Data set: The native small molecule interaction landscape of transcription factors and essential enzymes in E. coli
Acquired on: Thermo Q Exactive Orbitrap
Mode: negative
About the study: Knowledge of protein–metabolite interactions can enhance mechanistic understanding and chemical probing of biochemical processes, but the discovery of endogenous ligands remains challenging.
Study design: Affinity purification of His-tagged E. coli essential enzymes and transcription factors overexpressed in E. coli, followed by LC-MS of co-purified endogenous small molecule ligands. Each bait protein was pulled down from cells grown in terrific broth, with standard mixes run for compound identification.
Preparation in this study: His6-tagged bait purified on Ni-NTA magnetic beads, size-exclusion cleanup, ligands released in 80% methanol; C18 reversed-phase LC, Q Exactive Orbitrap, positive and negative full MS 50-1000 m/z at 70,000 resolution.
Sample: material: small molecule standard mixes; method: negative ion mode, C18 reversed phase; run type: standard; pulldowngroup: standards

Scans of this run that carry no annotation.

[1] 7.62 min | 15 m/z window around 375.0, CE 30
326.90 8.62 / 304.91 13.90 / 264.90 16.88 / 236.91 9.55 / 210.07 13.35 / 196.94 9.27 / 174.95 100.00 / 146.96 99.51 / 118.97 9.95 / 57.03 8.35

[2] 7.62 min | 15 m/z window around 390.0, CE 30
326.90 36.94 / 325.19 38.01 / 264.90 100.00 / 236.91 49.39 / 174.95 35.35 / 146.96 53.76 / 130.98 35.74 / 87.01 53.22 / 83.05 84.03 / 57.03 47.66

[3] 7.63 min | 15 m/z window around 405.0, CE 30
174.96 71.92 / 158.98 29.86 / 148.96 25.63 / 146.96 100.00 / 132.98 22.31 / 130.98 51.81 / 97.06 20.94 / 87.01 26.73 / 83.05 30.64 / 57.03 27.12

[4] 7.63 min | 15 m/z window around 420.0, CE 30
304.91 9.03 / 276.92 19.70 / 174.95 87.60 / 164.93 10.19 / 160.98 15.49 / 158.98 12.12 / 146.96 100.00 / 132.98 12.70 / 130.98 18.07 / 118.96 10.89

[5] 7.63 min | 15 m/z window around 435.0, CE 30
326.90 3.77 / 304.91 26.07 / 264.90 11.95 / 175.96 3.80 / 174.95 100.00 / 164.93 3.63 / 146.96 85.40 / 118.96 6.16 / 87.01 4.05 / 57.03 4.27

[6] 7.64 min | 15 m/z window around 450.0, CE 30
354.93 16.26 / 325.19 16.17 / 264.90 48.27 / 236.91 22.74 / 174.96 80.52 / 146.96 100.00 / 99.04 19.20 / 97.06 25.42 / 87.01 39.97 / 57.03 40.87

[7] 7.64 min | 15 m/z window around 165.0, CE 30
146.96 3.82 / 136.93 5.26 / 132.98 12.20 / 131.98 3.37 / 130.98 21.13 / 118.96 6.30 / 104.99 5.31 / 103.99 2.74 / 102.99 17.94 / 68.99 100.00

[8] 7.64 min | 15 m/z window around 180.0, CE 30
174.95 6.05 / 168.96 1.43 / 150.95 3.16 / 148.96 1.38 / 147.96 2.46 / 146.96 100.00 / 122.96 1.25 / 118.96 51.81 / 90.97 1.52

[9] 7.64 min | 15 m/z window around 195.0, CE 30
191.11 10.17 / 186.97 9.41 / 182.98 29.83 / 168.96 100.00 / 160.98 23.12 / 155.11 15.25 / 154.95 24.40 / 87.01 11.76 / 61.99 38.82 / 57.03 10.71

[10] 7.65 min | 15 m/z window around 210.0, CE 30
207.01 19.29 / 204.03 28.39 / 197.99 57.62 / 196.99 13.13 / 182.98 100.00 / 180.96 25.76 / 168.96 68.02 / 144.01 55.37 / 120.95 10.40 / 57.03 11.16

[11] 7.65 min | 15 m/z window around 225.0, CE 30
196.99 100.00 / 194.98 53.12 / 180.97 41.99 / 166.98 34.84 / 158.98 46.58 / 152.97 23.74 / 146.96 30.35 / 132.98 32.35 / 130.98 84.47 / 102.99 27.51

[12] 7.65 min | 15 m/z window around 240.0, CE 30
210.96 7.93 / 209.00 7.64 / 196.94 14.17 / 181.00 5.66 / 174.95 73.10 / 150.99 4.86 / 146.96 100.00 / 118.96 22.01 / 87.01 11.39 / 57.03 4.26
